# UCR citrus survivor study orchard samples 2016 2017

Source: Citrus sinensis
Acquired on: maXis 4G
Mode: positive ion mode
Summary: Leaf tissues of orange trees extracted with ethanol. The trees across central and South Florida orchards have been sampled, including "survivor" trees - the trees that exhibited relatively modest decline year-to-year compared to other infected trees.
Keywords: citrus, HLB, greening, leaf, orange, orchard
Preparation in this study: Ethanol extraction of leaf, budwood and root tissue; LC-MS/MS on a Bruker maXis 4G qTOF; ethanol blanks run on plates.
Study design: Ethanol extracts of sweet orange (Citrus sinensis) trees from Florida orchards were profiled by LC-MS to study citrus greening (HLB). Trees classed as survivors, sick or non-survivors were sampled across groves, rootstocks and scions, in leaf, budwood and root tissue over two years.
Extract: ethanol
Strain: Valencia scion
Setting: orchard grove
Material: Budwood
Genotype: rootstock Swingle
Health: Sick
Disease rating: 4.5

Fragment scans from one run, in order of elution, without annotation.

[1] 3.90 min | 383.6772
picco 165.086 int. 10
picco 177.054 int. 10
picco 182.069 int. 10
picco 218.039 int. 11
picco 219.075 int. 10
picco 223.124 int. 9
picco 232.098 int. 9
picco 234.095 int. 10
picco 264.105 int. 10
picco 266.072 int. 10
picco 280.111 int. 9
picco 313.143 int. 29
picco 314.131 int. 9
picco 315.105 int. 11
picco 341.166 int. 12
picco 346.682 int. 10
picco 361.177 int. 12
picco 362.184 int. 14
picco 365.664 int. 11
picco 367.109 int. 10
picco 368.674 int. 39
picco 369.175 int. 44
picco 369.678 int. 33
picco 374.672 int. 121
picco 375.174 int. 66
picco 375.670 int. 30
picco 377.179 int. 11
picco 377.682 int. 24
picco 383.678 int. 999

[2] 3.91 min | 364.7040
picco 86.097 int. 999
picco 131.040 int. 132
picco 136.080 int. 88
picco 157.088 int. 189
picco 163.042 int. 119
picco 167.084 int. 92
picco 172.929 int. 119
picco 185.092 int. 145
picco 197.018 int. 88
picco 202.985 int. 128
picco 205.027 int. 123
picco 209.108 int. 92
picco 224.097 int. 62
picco 244.916 int. 75
picco 263.174 int. 84
picco 264.134 int. 224
picco 272.969 int. 70
picco 282.056 int. 114
picco 309.129 int. 84
picco 311.163 int. 88
picco 319.072 int. 79
picco 327.190 int. 172
picco 328.151 int. 132
picco 339.154 int. 70
picco 339.988 int. 119
picco 348.154 int. 92
picco 353.166 int. 62
picco 363.140 int. 92

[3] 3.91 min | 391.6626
picco 99.044 int. 57
picco 99.056 int. 47
picco 129.054 int. 57
picco 131.084 int. 74
picco 137.130 int. 43
picco 144.063 int. 41
picco 161.058 int. 47
picco 191.031 int. 57
picco 199.018 int. 45
picco 210.154 int. 43
picco 223.024 int. 53
picco 239.057 int. 111
picco 245.147 int. 43
picco 262.025 int. 53
picco 270.106 int. 45
picco 292.135 int. 61
picco 298.906 int. 51
picco 309.986 int. 53
picco 317.100 int. 47
picco 320.110 int. 47
picco 323.843 int. 49
picco 326.159 int. 47
picco 348.142 int. 68
picco 349.143 int. 74
picco 366.049 int. 45
picco 368.156 int. 65
picco 375.664 int. 55
picco 377.149 int. 43
picco 377.356 int. 47
picco 378.167 int. 51
picco 381.652 int. 55
picco 382.668 int. 82
picco 383.782 int. 43
picco 389.246 int. 49
picco 390.156 int. 47
picco 391.662 int. 999

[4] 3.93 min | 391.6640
picco 99.009 int. 115
picco 130.063 int. 85
picco 131.049 int. 85
picco 137.053 int. 68
picco 199.000 int. 115
picco 207.023 int. 111
picco 210.014 int. 77
picco 215.028 int. 94
picco 233.056 int. 85
picco 242.029 int. 64
picco 256.091 int. 136
picco 259.101 int. 140
picco 282.018 int. 81
picco 286.040 int. 140
picco 303.085 int. 68
picco 308.077 int. 77
picco 310.054 int. 77
picco 312.124 int. 123
picco 323.079 int. 77
picco 334.156 int. 60
picco 337.078 int. 77
picco 345.077 int. 162
picco 348.033 int. 128
picco 349.150 int. 170
picco 363.659 int. 64
picco 364.962 int. 51
picco 368.157 int. 106
picco 371.027 int. 140
picco 376.659 int. 225
picco 378.169 int. 204
picco 382.659 int. 89
picco 383.153 int. 140
picco 389.138 int. 102
picco 389.171 int. 55
picco 389.250 int. 60
picco 391.659 int. 999

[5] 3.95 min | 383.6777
picco 119.049 int. 74
picco 129.052 int. 97
picco 130.068 int. 393
picco 131.070 int. 77
picco 140.049 int. 85
picco 163.033 int. 65
picco 163.077 int. 111
picco 165.075 int. 71
picco 173.060 int. 125
picco 179.086 int. 108
picco 181.067 int. 63
picco 216.062 int. 85
picco 220.061 int. 94
picco 221.082 int. 83
picco 225.110 int. 74
picco 243.088 int. 74
picco 253.029 int. 63
picco 255.110 int. 108
picco 257.083 int. 63
picco 269.078 int. 91
picco 278.122 int. 68
picco 300.015 int. 63
picco 308.097 int. 77
picco 313.145 int. 85
picco 321.073 int. 63
picco 323.089 int. 111
picco 325.999 int. 74
picco 330.655 int. 74
picco 332.899 int. 68
picco 356.106 int. 100
picco 357.150 int. 85
picco 359.845 int. 85
picco 368.662 int. 80
picco 371.111 int. 80
picco 374.676 int. 114
picco 383.675 int. 999

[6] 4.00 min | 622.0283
picco 123.996 int. 55
picco 133.006 int. 53
picco 158.970 int. 67
picco 159.110 int. 63
picco 165.050 int. 53
picco 177.054 int. 108
picco 177.167 int. 53
picco 183.103 int. 67
picco 195.116 int. 65
picco 196.123 int. 82
picco 225.166 int. 58
picco 229.101 int. 77
picco 259.093 int. 55
picco 261.144 int. 53
picco 265.942 int. 65
picco 267.950 int. 65
picco 290.926 int. 58
picco 305.676 int. 99
picco 311.952 int. 65
picco 319.228 int. 60
picco 365.123 int. 77
picco 365.161 int. 63
picco 375.113 int. 75
picco 396.997 int. 67
picco 441.260 int. 111
picco 459.108 int. 79
picco 459.274 int. 60
picco 469.013 int. 55
picco 510.956 int. 101
picco 519.308 int. 99
picco 540.015 int. 79
picco 558.027 int. 77
picco 583.275 int. 96
picco 589.810 int. 75
picco 619.256 int. 87
picco 622.033 int. 999

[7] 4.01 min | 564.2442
picco 163.111 int. 52
picco 181.102 int. 100
picco 183.088 int. 58
picco 228.082 int. 48
picco 245.090 int. 72
picco 259.093 int. 67
picco 266.943 int. 48
picco 281.088 int. 47
picco 281.123 int. 47
picco 300.136 int. 52
picco 303.141 int. 53
picco 311.201 int. 67
picco 317.165 int. 47
picco 319.154 int. 78
picco 321.152 int. 67
picco 323.096 int. 78
picco 335.171 int. 76
picco 337.105 int. 726
picco 338.005 int. 55
picco 341.147 int. 76
picco 351.073 int. 47
picco 353.167 int. 55
picco 361.186 int. 52
picco 369.169 int. 53
picco 381.181 int. 75
picco 403.173 int. 62
picco 405.169 int. 66
picco 428.192 int. 52
picco 445.184 int. 148
picco 451.164 int. 76
picco 469.185 int. 81
picco 487.189 int. 314
picco 488.213 int. 64
picco 505.199 int. 62
picco 547.226 int. 119
picco 564.244 int. 999

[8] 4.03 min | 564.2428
picco 137.021 int. 79
picco 179.087 int. 105
picco 209.134 int. 100
picco 213.105 int. 86
picco 215.056 int. 79
picco 235.113 int. 114
picco 245.116 int. 91
picco 248.124 int. 86
picco 249.124 int. 98
picco 261.133 int. 84
picco 266.931 int. 79
picco 293.110 int. 88
picco 297.175 int. 98
picco 305.157 int. 112
picco 318.094 int. 114
picco 337.105 int. 660
picco 338.107 int. 121
picco 345.136 int. 91
picco 376.986 int. 98
picco 381.162 int. 88
picco 399.175 int. 118
picco 405.165 int. 160
picco 407.189 int. 84
picco 407.214 int. 109
picco 409.167 int. 105
picco 413.199 int. 125
picco 417.187 int. 211
picco 423.181 int. 84
picco 433.115 int. 88
picco 441.211 int. 98
picco 445.190 int. 390
picco 469.190 int. 102
picco 487.194 int. 218
picco 488.207 int. 123
picco 505.209 int. 95
picco 564.244 int. 999

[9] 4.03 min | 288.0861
picco 137.064 int. 53
picco 161.065 int. 47
picco 175.042 int. 75
picco 187.060 int. 64
picco 188.036 int. 87
picco 199.069 int. 73
picco 200.104 int. 117
picco 220.934 int. 59
picco 223.963 int. 106
picco 224.819 int. 36
picco 227.067 int. 67
picco 229.083 int. 176
picco 230.046 int. 89
picco 244.062 int. 47
picco 252.985 int. 45
picco 255.055 int. 92
picco 256.061 int. 45
picco 258.040 int. 33
picco 261.905 int. 56
picco 263.950 int. 61
picco 266.067 int. 42
picco 269.111 int. 112
picco 273.060 int. 393
picco 274.078 int. 31
picco 275.076 int. 70
picco 288.090 int. 999

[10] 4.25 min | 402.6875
picco 127.022 int. 24
picco 130.064 int. 196
picco 170.059 int. 25
picco 179.090 int. 21
picco 180.072 int. 21
picco 200.085 int. 29
picco 214.037 int. 22
picco 215.076 int. 21
picco 223.103 int. 25
picco 228.898 int. 22
picco 238.078 int. 35
picco 241.105 int. 31
picco 247.095 int. 24
picco 256.105 int. 22
picco 262.126 int. 20
picco 275.133 int. 37
picco 296.104 int. 31
picco 301.194 int. 25
picco 304.088 int. 20
picco 318.152 int. 25
picco 319.202 int. 28
picco 320.102 int. 19
picco 323.100 int. 32
picco 326.668 int. 20
picco 329.381 int. 30
picco 336.180 int. 19
picco 337.157 int. 20
picco 346.657 int. 19
picco 353.157 int. 36
picco 353.661 int. 40
picco 388.685 int. 52
picco 389.192 int. 26
picco 389.698 int. 40
picco 393.117 int. 21
picco 393.469 int. 24
picco 402.691 int. 999

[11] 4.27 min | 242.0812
picco 131.052 int. 148
picco 155.082 int. 117
picco 159.084 int. 92
picco 165.072 int. 102
picco 168.080 int. 74
picco 173.058 int. 64
picco 175.063 int. 99
picco 175.969 int. 74
picco 182.049 int. 88
picco 189.060 int. 357
picco 197.092 int. 39
picco 200.054 int. 113
picco 201.100 int. 138
picco 203.024 int. 109
picco 203.064 int. 95
picco 209.057 int. 71
picco 218.074 int. 85
picco 221.028 int. 120
picco 227.053 int. 78
picco 240.028 int. 92
picco 242.084 int. 999

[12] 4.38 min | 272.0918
picco 82.945 int. 61
picco 144.062 int. 53
picco 160.103 int. 69
picco 166.127 int. 42
picco 186.834 int. 103
picco 201.090 int. 50
picco 206.937 int. 69
picco 212.070 int. 92
picco 213.077 int. 66
picco 214.050 int. 190
picco 226.083 int. 55
picco 228.060 int. 58
picco 229.056 int. 79
picco 229.088 int. 179
picco 230.084 int. 105
picco 249.009 int. 50
picco 254.144 int. 82
picco 257.071 int. 625
picco 259.864 int. 71
picco 272.094 int. 999

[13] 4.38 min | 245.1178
picco 83.016 int. 49
picco 131.047 int. 193
picco 168.926 int. 53
picco 179.088 int. 68
picco 187.053 int. 102
picco 187.084 int. 87
picco 188.073 int. 102
picco 189.050 int. 439
picco 193.013 int. 68
picco 198.999 int. 106
picco 202.213 int. 91
picco 210.068 int. 61
picco 221.160 int. 91
picco 226.208 int. 91
picco 229.086 int. 140
picco 245.120 int. 999

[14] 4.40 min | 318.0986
picco 145.105 int. 79
picco 149.062 int. 106
picco 150.066 int. 328
picco 153.163 int. 60
picco 180.080 int. 72
picco 183.047 int. 68
picco 189.047 int. 83
picco 214.051 int. 68
picco 215.068 int. 75
picco 229.074 int. 166
picco 231.099 int. 72
picco 241.084 int. 102
picco 257.069 int. 215
picco 258.088 int. 121
picco 259.059 int. 87
picco 265.957 int. 41
picco 275.085 int. 49
picco 277.049 int. 94
picco 281.142 int. 109
picco 285.064 int. 528
picco 287.040 int. 53
picco 292.952 int. 41
picco 299.165 int. 151
picco 302.033 int. 72
picco 302.070 int. 124
picco 303.074 int. 109
picco 304.087 int. 177
picco 311.122 int. 49
picco 313.015 int. 113
picco 318.100 int. 999

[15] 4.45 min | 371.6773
picco 120.078 int. 32
picco 168.098 int. 31
picco 171.060 int. 45
picco 197.069 int. 37
picco 197.145 int. 48
picco 214.097 int. 43
picco 225.093 int. 38
picco 231.758 int. 41
picco 240.052 int. 35
picco 242.100 int. 31
picco 262.208 int. 33
picco 277.848 int. 31
picco 285.050 int. 35
picco 285.148 int. 38
picco 286.084 int. 38
picco 293.120 int. 31
picco 298.159 int. 33
picco 299.135 int. 37
picco 300.152 int. 40
picco 305.081 int. 31
picco 309.149 int. 44
picco 312.175 int. 45
picco 317.094 int. 32
picco 321.158 int. 31
picco 327.165 int. 47
picco 328.153 int. 63
picco 332.156 int. 36
picco 335.673 int. 45
picco 340.666 int. 63
picco 341.160 int. 54
picco 349.661 int. 218
picco 350.162 int. 104
picco 353.671 int. 53
picco 362.671 int. 130
picco 363.198 int. 39
picco 371.677 int. 999

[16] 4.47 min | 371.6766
picco 162.071 int. 25
picco 166.071 int. 26
picco 184.055 int. 31
picco 185.055 int. 31
picco 188.060 int. 25
picco 196.061 int. 52
picco 197.026 int. 25
picco 197.064 int. 25
picco 200.045 int. 31
picco 215.022 int. 25
picco 220.072 int. 28
picco 222.092 int. 48
picco 234.114 int. 31
picco 243.099 int. 33
picco 270.116 int. 44
picco 278.132 int. 50
picco 284.116 int. 25
picco 285.143 int. 46
picco 292.125 int. 25
picco 326.661 int. 33
picco 327.163 int. 76
picco 328.155 int. 57
picco 330.727 int. 25
picco 331.077 int. 41
picco 336.119 int. 25
picco 336.167 int. 30
picco 338.008 int. 40
picco 340.657 int. 110
picco 341.163 int. 69
picco 348.191 int. 25
picco 348.671 int. 30
picco 349.663 int. 91
picco 350.164 int. 95
picco 360.074 int. 26
picco 369.201 int. 35
picco 371.678 int. 999

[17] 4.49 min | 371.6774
picco 120.082 int. 106
picco 177.053 int. 156
picco 199.021 int. 128
picco 199.919 int. 131
picco 206.093 int. 103
picco 207.089 int. 120
picco 208.060 int. 92
picco 210.269 int. 89
picco 211.108 int. 106
picco 213.063 int. 99
picco 214.071 int. 81
picco 255.076 int. 81
picco 285.041 int. 113
picco 298.160 int. 92
picco 300.096 int. 85
picco 312.056 int. 89
picco 314.076 int. 81
picco 321.082 int. 96
picco 325.094 int. 89
picco 326.662 int. 81
picco 327.156 int. 287
picco 327.654 int. 198
picco 328.050 int. 85
picco 329.092 int. 81
picco 336.165 int. 103
picco 340.659 int. 202
picco 343.042 int. 128
picco 343.075 int. 326
picco 345.066 int. 99
picco 346.135 int. 89
picco 357.091 int. 117
picco 358.111 int. 96
picco 360.097 int. 110
picco 363.181 int. 96
picco 369.112 int. 117
picco 371.675 int. 999

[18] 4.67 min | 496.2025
picco 111.008 int. 144
picco 117.031 int. 132
picco 189.907 int. 162
picco 191.141 int. 66
picco 204.043 int. 162
picco 206.936 int. 168
picco 206.988 int. 108
picco 208.010 int. 108
picco 213.098 int. 162
picco 232.117 int. 156
picco 238.121 int. 108
picco 248.776 int. 193
picco 267.204 int. 144
picco 271.081 int. 96
picco 272.231 int. 120
picco 274.055 int. 102
picco 274.844 int. 120
picco 292.166 int. 132
picco 306.752 int. 150
picco 306.935 int. 144
picco 339.204 int. 96
picco 358.103 int. 72
picco 358.838 int. 168
picco 371.011 int. 144
picco 371.139 int. 108
picco 400.224 int. 114
picco 430.185 int. 90
picco 450.841 int. 120
picco 451.205 int. 283
picco 452.231 int. 138
picco 458.920 int. 144
picco 489.580 int. 96
picco 491.295 int. 96
picco 492.360 int. 175
picco 493.160 int. 96
picco 496.206 int. 999

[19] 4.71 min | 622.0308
picco 105.030 int. 63
picco 109.030 int. 63
picco 110.039 int. 75
picco 137.041 int. 60
picco 175.035 int. 55
picco 184.971 int. 80
picco 207.993 int. 60
picco 211.048 int. 55
picco 211.113 int. 60
picco 229.922 int. 65
picco 243.945 int. 53
picco 247.930 int. 55
picco 272.932 int. 65
picco 276.014 int. 90
picco 287.942 int. 65
picco 289.934 int. 53
picco 312.289 int. 63
picco 327.236 int. 55
picco 331.967 int. 95
picco 337.112 int. 123
picco 365.124 int. 65
picco 374.976 int. 63
picco 380.980 int. 63
picco 393.971 int. 63
picco 397.096 int. 70
picco 398.084 int. 55
picco 399.293 int. 60
picco 411.048 int. 83
picco 456.007 int. 68
picco 456.559 int. 55
picco 457.999 int. 98
picco 486.786 int. 60
picco 504.097 int. 95
picco 514.880 int. 63
picco 584.942 int. 55
picco 622.028 int. 999

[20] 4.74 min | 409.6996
picco 107.084 int. 24
picco 130.066 int. 126
picco 131.071 int. 29
picco 155.053 int. 26
picco 169.078 int. 21
picco 201.101 int. 33
picco 206.099 int. 26
picco 212.115 int. 23
picco 257.081 int. 42
picco 260.128 int. 33
picco 267.007 int. 23
picco 294.103 int. 35
picco 303.133 int. 30
picco 303.168 int. 37
picco 306.164 int. 23
picco 312.147 int. 49
picco 324.652 int. 30
picco 326.122 int. 22
picco 334.745 int. 21
picco 339.136 int. 28
picco 341.150 int. 17
picco 343.204 int. 26
picco 364.153 int. 35
picco 365.169 int. 20
picco 373.697 int. 32
picco 373.983 int. 20
picco 374.185 int. 49
picco 379.124 int. 31
picco 387.180 int. 22
picco 389.925 int. 19
picco 390.729 int. 24
picco 395.154 int. 23
picco 395.707 int. 30
picco 396.197 int. 26
picco 409.698 int. 999

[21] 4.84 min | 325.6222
picco 87.044 int. 492
picco 95.014 int. 753
picco 113.966 int. 707
picco 132.832 int. 415
picco 142.973 int. 415
picco 153.063 int. 738
picco 162.996 int. 507
picco 167.055 int. 507
picco 169.101 int. 384
picco 173.053 int. 400
picco 175.038 int. 476
picco 179.082 int. 400
picco 181.034 int. 430
picco 183.078 int. 753
picco 191.067 int. 446
picco 194.058 int. 738
picco 199.074 int. 538
picco 201.085 int. 492
picco 213.089 int. 615
picco 225.092 int. 645
picco 228.033 int. 430
picco 228.062 int. 630
picco 234.099 int. 400
picco 239.070 int. 815
picco 239.999 int. 492
picco 241.024 int. 461
picco 250.081 int. 430
picco 271.096 int. 692
picco 271.130 int. 492
picco 273.088 int. 446
picco 281.086 int. 615
picco 282.083 int. 599
picco 286.117 int. 400
picco 298.027 int. 400
picco 302.093 int. 999
picco 318.055 int. 538

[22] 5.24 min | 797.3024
picco 395.073 int. 33
picco 395.167 int. 999
picco 396.171 int. 174
picco 410.096 int. 21
picco 425.120 int. 190
picco 426.123 int. 63

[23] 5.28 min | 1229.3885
picco 145.067 int. 27
picco 159.091 int. 30
picco 185.062 int. 41
picco 221.110 int. 29
picco 307.088 int. 30
picco 366.109 int. 25
picco 373.240 int. 40
picco 395.071 int. 32
picco 396.178 int. 23
picco 410.102 int. 49
picco 411.079 int. 25
picco 423.055 int. 25
picco 424.994 int. 33
picco 425.121 int. 999
picco 426.128 int. 174
picco 427.136 int. 84
picco 429.851 int. 25
picco 434.996 int. 43
picco 537.212 int. 55
picco 546.204 int. 30
picco 608.873 int. 37
picco 623.062 int. 41
picco 682.976 int. 26
picco 711.797 int. 29
picco 719.688 int. 32
picco 721.148 int. 26
picco 737.500 int. 29
picco 821.281 int. 37
picco 827.252 int. 403
picco 828.249 int. 135
picco 829.253 int. 44
picco 1092.339 int. 33
picco 1164.392 int. 38
picco 1185.174 int. 34
picco 1196.361 int. 25
picco 1217.735 int. 38

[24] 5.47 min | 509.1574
picco 158.988 int. 66
picco 163.031 int. 43
picco 177.064 int. 53
picco 244.939 int. 43
picco 251.003 int. 62
picco 251.069 int. 97
picco 252.095 int. 49
picco 255.053 int. 41
picco 260.107 int. 53
picco 267.081 int. 78
picco 268.936 int. 66
picco 269.075 int. 92
picco 272.056 int. 47
picco 275.072 int. 55
picco 278.174 int. 64
picco 279.194 int. 43
picco 281.079 int. 999
picco 281.279 int. 43
picco 282.083 int. 261
picco 282.892 int. 55
picco 299.094 int. 374
picco 311.211 int. 43
picco 312.063 int. 66
picco 324.897 int. 39
picco 331.203 int. 49
picco 337.165 int. 51
picco 372.880 int. 55
picco 375.024 int. 66
picco 405.882 int. 45
picco 418.796 int. 45
picco 421.068 int. 55
picco 442.809 int. 37
picco 461.087 int. 43
picco 461.211 int. 80
picco 467.184 int. 51
picco 470.969 int. 37

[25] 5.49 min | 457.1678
picco 127.037 int. 42
picco 145.062 int. 33
picco 159.046 int. 26
picco 161.048 int. 27
picco 175.041 int. 56
picco 175.066 int. 32
picco 183.082 int. 31
picco 201.043 int. 31
picco 201.096 int. 32
picco 204.928 int. 26
picco 208.900 int. 36
picco 209.099 int. 28
picco 211.138 int. 45
picco 213.940 int. 35
picco 227.101 int. 41
picco 229.022 int. 59
picco 229.087 int. 999
picco 230.088 int. 119
picco 231.107 int. 45
picco 240.067 int. 41
picco 275.117 int. 26
picco 298.181 int. 27
picco 323.156 int. 33
picco 338.113 int. 36
picco 348.921 int. 32
picco 357.980 int. 41
picco 383.226 int. 28
picco 394.075 int. 31
picco 412.925 int. 28
picco 413.041 int. 37
picco 415.142 int. 32
picco 424.885 int. 27
picco 425.075 int. 113
picco 426.096 int. 71
picco 441.107 int. 27
picco 455.135 int. 394

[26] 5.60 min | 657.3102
picco 143.121 int. 12
picco 187.102 int. 30
picco 209.080 int. 12
picco 227.091 int. 84
picco 227.125 int. 13
picco 245.140 int. 31
picco 262.944 int. 15
picco 267.108 int. 23
picco 296.346 int. 26
picco 297.199 int. 13
picco 298.952 int. 17
picco 335.204 int. 20
picco 337.107 int. 62
picco 338.117 int. 14
picco 339.979 int. 21
picco 347.080 int. 12
picco 354.031 int. 10
picco 374.929 int. 19
picco 388.190 int. 12
picco 413.181 int. 214
picco 414.125 int. 11
picco 414.187 int. 33
picco 433.227 int. 24
picco 453.214 int. 78
picco 454.219 int. 22
picco 455.221 int. 22
picco 456.868 int. 18
picco 458.053 int. 12
picco 548.011 int. 11
picco 583.021 int. 13
picco 596.016 int. 12
picco 598.044 int. 12
picco 600.942 int. 15
picco 612.068 int. 11
picco 631.969 int. 12
picco 657.311 int. 999

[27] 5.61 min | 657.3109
picco 129.054 int. 11
picco 187.095 int. 19
picco 209.077 int. 11
picco 209.100 int. 11
picco 227.089 int. 51
picco 227.131 int. 17
picco 243.005 int. 13
picco 245.138 int. 49
picco 249.116 int. 12
picco 267.120 int. 43
picco 295.314 int. 13
picco 299.115 int. 13
picco 335.699 int. 12
picco 337.107 int. 88
picco 338.098 int. 20
picco 339.980 int. 72
picco 359.113 int. 14
picco 359.443 int. 14
picco 374.195 int. 14
picco 375.192 int. 11
picco 413.178 int. 166
picco 414.178 int. 43
picco 416.957 int. 11
picco 427.061 int. 13
picco 451.096 int. 21
picco 453.206 int. 87
picco 454.217 int. 31
picco 506.097 int. 11
picco 533.000 int. 11
picco 541.657 int. 14
picco 549.902 int. 10
picco 564.013 int. 13
picco 609.019 int. 11
picco 617.973 int. 16
picco 619.332 int. 17
picco 657.314 int. 999

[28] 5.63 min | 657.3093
picco 80.948 int. 28
picco 169.066 int. 26
picco 170.091 int. 57
picco 187.098 int. 40
picco 188.102 int. 24
picco 227.093 int. 87
picco 245.136 int. 32
picco 246.141 int. 26
picco 249.079 int. 38
picco 267.117 int. 26
picco 298.102 int. 42
picco 299.089 int. 21
picco 326.097 int. 21
picco 337.104 int. 114
picco 339.983 int. 93
picco 348.061 int. 20
picco 397.087 int. 59
picco 398.100 int. 48
picco 407.027 int. 28
picco 413.073 int. 20
picco 413.183 int. 131
picco 414.175 int. 53
picco 432.243 int. 26
picco 433.100 int. 45
picco 436.081 int. 30
picco 453.207 int. 55
picco 460.157 int. 40
picco 463.311 int. 22
picco 467.105 int. 29
picco 502.933 int. 24
picco 512.168 int. 24
picco 518.976 int. 29
picco 543.077 int. 39
picco 588.907 int. 20
picco 599.292 int. 31
picco 657.309 int. 999

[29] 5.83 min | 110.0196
picco 82.997 int. 188
picco 87.006 int. 825
picco 96.010 int. 999
picco 99.015 int. 197
picco 99.945 int. 89

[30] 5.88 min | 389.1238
picco 115.880 int. 47
picco 201.127 int. 86
picco 217.011 int. 53
picco 239.034 int. 61
picco 265.056 int. 53
picco 280.075 int. 43
picco 285.078 int. 102
picco 288.157 int. 49
picco 295.074 int. 41
picco 304.026 int. 45
picco 312.065 int. 39
picco 315.073 int. 45
picco 316.908 int. 45
picco 322.904 int. 39
picco 328.097 int. 114
picco 330.801 int. 55
picco 331.058 int. 96
picco 331.086 int. 192
picco 332.092 int. 112
picco 341.052 int. 43
picco 343.022 int. 55
picco 345.016 int. 45
picco 345.074 int. 47
picco 346.937 int. 51
picco 355.075 int. 41
picco 356.095 int. 106
picco 359.044 int. 71
picco 359.081 int. 71
picco 361.080 int. 55
picco 363.882 int. 65
picco 367.076 int. 55
picco 369.970 int. 47
picco 373.096 int. 43
picco 374.098 int. 143
picco 375.106 int. 61
picco 389.127 int. 999
